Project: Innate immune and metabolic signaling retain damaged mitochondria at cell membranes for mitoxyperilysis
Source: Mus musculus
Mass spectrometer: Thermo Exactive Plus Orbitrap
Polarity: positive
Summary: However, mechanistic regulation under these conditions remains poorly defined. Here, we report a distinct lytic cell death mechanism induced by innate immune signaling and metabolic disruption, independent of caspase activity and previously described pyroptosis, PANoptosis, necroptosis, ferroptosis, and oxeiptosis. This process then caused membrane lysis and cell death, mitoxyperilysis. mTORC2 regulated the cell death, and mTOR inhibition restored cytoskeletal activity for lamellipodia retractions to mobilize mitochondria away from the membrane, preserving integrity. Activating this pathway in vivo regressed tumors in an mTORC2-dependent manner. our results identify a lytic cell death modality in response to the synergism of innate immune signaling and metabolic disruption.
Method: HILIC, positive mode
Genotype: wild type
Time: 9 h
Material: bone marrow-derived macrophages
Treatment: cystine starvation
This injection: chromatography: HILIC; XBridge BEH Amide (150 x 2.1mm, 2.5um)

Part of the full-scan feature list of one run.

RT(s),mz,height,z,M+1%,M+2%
912,342.8168,1.7e6,-,-,-
912,482.7785,1.5e6,-,-,-
912,206.8935,1.4e6,-,-,-
912,297.0813,1.1e6,-,-,-
912,255.1308,1.0e6,-,-,-
912,208.8906,1.0e6,-,-,-
912,600.6925,8.2e5,-,-,-
912,275.0994,6.5e5,-,-,-
912,542.7348,5.9e5,-,-,-
912,284.8584,3.9e5,-,-,-
914,232.9348,1.9e6,-,-,-
914,306.9057,1.9e6,-,-,-
914,90.9765,1.7e6,-,-,-
914,316.1257,8.2e5,-,-,-
914,135.0027,7.3e5,-,-,-
914,338.1076,6.6e5,-,-,-
914,336.9114,4.5e5,-,-,-
914,82.0262,2.9e5,-,-,-
917,876.9307,3.0e6,-,-,-
917,878.9277,1.6e6,-,-,-
917,172.9795,1.5e6,-,-,-
917,359.1155,1.4e6,-,-,-
917,277.1126,1.3e6,-,-,-
917,640.9514,8.9e5,-,-,-
917,276.0245,7.9e5,-,-,-
917,558.9491,7.6e5,-,-,-
917,176.0656,6.8e5,-,-,-
917,287.9803,6.8e5,-,-,-
917,177.9907,6.1e5,-,-,-
917,185.1803,5.1e5,-,-,-
917,426.2169,5.0e5,-,-,-
917,244.0786,4.2e5,-,-,-
917,451.9863,3.9e5,-,-,-
917,185.1415,2.8e5,-,-,-
917,271.1872,2.5e5,-,-,-
917,265.9985,2.4e5,-,-,-
917,223.0936,2.3e5,-,-,-
917,141.1385,2.3e5,-,-,-
919,500.9912,3.2e6,1,11,-
919,666.9896,2.5e6,-,-,-
919,582.9937,2.2e6,1,17,35
919,278.9530,1.9e6,-,-,-
919,155.9740,1.8e6,-,-,-
919,625.9878,1.6e6,2,51,-
919,336.9848,1.5e6,-,-,-
919,859.9732,1.4e6,-,-,-
919,442.9589,1.2e6,-,-,-
919,299.0081,1.1e6,-,-,-
919,604.0364,1.1e6,-,-,-
919,829.0017,9.9e5,-,-,-
919,522.0339,9.7e5,-,-,-
919,440.0304,8.7e5,-,-,-
919,441.1186,8.6e5,-,-,-
919,819.4740,8.5e5,-,-,-
919,523.1220,7.5e5,-,-,-
919,860.4745,6.6e5,-,-,-
919,861.4729,6.3e5,-,-,-
919,341.9960,6.0e5,-,-,-
919,686.0376,5.8e5,-,-,-
919,605.1246,5.3e5,-,-,-
919,768.0401,5.2e5,-,-,-
919,340.0708,4.2e5,-,-,-
919,88.0756,4.2e5,-,-,-
919,208.1904,3.8e5,-,-,-
919,237.1455,3.0e5,-,-,-
919,193.0833,2.7e5,-,-,-
919,199.0938,2.6e5,-,-,-
921,748.9907,3.2e6,1,36,-
921,247.1022,2.6e6,-,-,-
921,203.0523,2.0e6,-,-,-
921,360.9559,1.9e6,-,-,-
921,831.4968,1.7e6,2,106,-
921,664.9964,1.6e6,-,-,-
921,329.1050,1.5e6,-,-,-
921,872.4972,1.5e6,2,97,-
921,411.1079,1.5e6,-,-,-
921,749.4927,1.4e6,2,86,-
921,290.1079,1.3e6,-,-,-
921,746.9989,1.2e6,1,22,-
921,575.1138,9.6e5,-,-,-
921,657.1163,8.5e5,-,-,-
921,268.8810,6.5e5,-,-,-
921,667.4912,6.2e5,1,36,-
921,420.1108,4.9e5,-,-,-
921,104.9637,3.9e5,-,-,-
921,362.9562,2.7e5,-,-,-
921,186.9286,2.3e5,-,-,-
921,207.0988,2.2e5,-,-,-
923,871.9953,3.1e6,1,48,-
923,707.9904,3.0e6,2,46,-
923,372.1106,1.8e6,-,-,-
923,790.4947,1.6e6,2,102,-
923,268.1260,1.3e6,-,-,-
923,98.5119,1.2e6,-,-,-
923,454.1141,8.8e5,-,-,-
923,91.6218,7.7e5,-,-,-
923,618.1191,6.0e5,-,-,-
923,852.9712,4.7e5,-,-,-
923,185.0494,4.0e5,-,-,-
923,584.1164,3.5e5,-,-,-
923,271.9722,2.6e5,-,-,-
923,595.9728,2.6e5,-,-,-
923,293.2442,2.5e5,-,-,-
923,543.9849,2.4e5,-,-,-
926,884.5193,2.4e6,-,-,-
926,524.9623,1.7e6,1,17,26
926,144.9820,1.2e6,-,-,-
926,187.1212,1.1e6,-,-,-
926,606.9650,9.8e5,-,-,-
926,836.0076,3.7e5,-,-,-
926,100.1119,3.6e5,-,-,-
926,636.9736,3.5e5,-,-,-
926,301.1401,2.9e5,-,-,-
926,463.0142,2.6e5,-,-,-
926,284.1461,2.4e5,-,-,-
926,627.0192,2.3e5,-,-,-
928,204.1227,3.3e6,-,-,-
928,315.0893,3.1e6,-,-,-
928,167.0313,2.7e6,-,-,-
928,802.5168,2.6e6,-,-,-
928,843.5174,2.5e6,1,12,-
928,397.0922,2.4e6,-,-,-
928,211.1050,1.9e6,-,-,-
928,761.5147,1.8e6,-,-,-
928,643.1006,1.7e6,-,-,-
928,561.0979,1.7e6,-,-,-
928,638.0103,1.6e6,1,12,-
928,479.0953,1.5e6,-,-,-
928,472.1133,1.4e6,-,-,-
928,390.1100,1.3e6,-,-,-
928,679.5126,1.2e6,-,-,-
928,554.1157,7.0e5,-,-,-
928,725.1029,6.6e5,-,-,-
928,110.0199,6.0e5,-,-,-
928,113.9635,4.6e5,-,-,-
928,377.0718,4.6e5,-,-,-
928,152.9482,4.3e5,-,-,-
928,307.2234,4.2e5,-,-,-
928,181.0833,4.0e5,-,-,-
928,877.0099,3.8e5,2,53,-
928,795.0070,3.7e5,-,-,-
928,113.1071,3.4e5,-,-,-
928,128.9533,2.6e5,-,-,-
930,591.1088,2.6e6,-,-,-
930,427.1030,2.5e6,-,-,-
930,673.1114,2.3e6,-,-,-
930,509.1060,2.0e6,-,-,-
930,219.1335,7.9e5,-,-,-
930,91.6222,7.7e5,-,-,-
930,256.0085,6.8e5,-,-,-
930,185.0881,3.3e5,-,-,-
930,104.9804,2.7e5,-,-,-
932,818.0718,2.8e6,1,31,-
932,411.1078,1.7e6,-,-,-
932,146.0187,1.4e6,-,-,-
932,830.5444,1.0e6,-,-,-
932,657.1166,9.4e5,-,-,-
932,548.0206,8.5e5,-,-,-
932,267.0708,8.2e5,-,-,-
932,789.5424,8.2e5,-,-,-
932,748.5405,7.1e5,-,-,-
932,245.0891,6.8e5,-,-,-
932,871.5445,6.6e5,-,-,-
932,630.0221,6.5e5,-,-,-
932,547.1198,6.3e5,-,-,-
932,64.0158,4.8e5,-,-,-
932,750.5274,4.4e5,-,-,-
932,707.5395,4.4e5,-,-,-
932,384.0139,4.4e5,-,-,-
932,466.0169,4.0e5,-,-,-
932,712.0242,3.9e5,-,-,-
932,338.0111,3.9e5,-,-,-
932,237.1204,3.2e5,-,-,-
932,258.0039,2.4e5,-,-,-
935,225.1205,2.7e6,-,-,-
935,308.0471,2.3e6,-,-,-
935,383.1130,2.0e6,-,-,-
935,329.1050,1.9e6,-,-,-
935,494.0355,1.7e6,-,-,-
935,472.0532,1.3e6,-,-,-
935,248.0263,1.1e6,-,-,-
935,493.1113,1.1e6,-,-,-
935,636.0585,1.0e6,-,-,-
935,203.1387,9.3e5,-,-,-
935,781.4880,8.9e5,-,-,-
935,629.1209,8.3e5,-,-,-
935,302.0109,7.7e5,-,-,-
935,234.0265,7.4e5,-,-,-
935,72.0807,6.7e5,-,-,-
935,658.0403,6.7e5,-,-,-
935,313.0658,6.5e5,-,-,-
935,554.0557,6.1e5,-,-,-
935,412.0320,6.1e5,-,-,-
935,718.0608,5.9e5,-,-,-
935,359.1156,5.6e5,-,-,-
935,740.0430,5.4e5,-,-,-
935,465.1161,4.6e5,-,-,-
935,301.1100,4.0e5,-,-,-
935,800.0636,3.7e5,-,-,-
935,477.0721,3.6e5,-,-,-
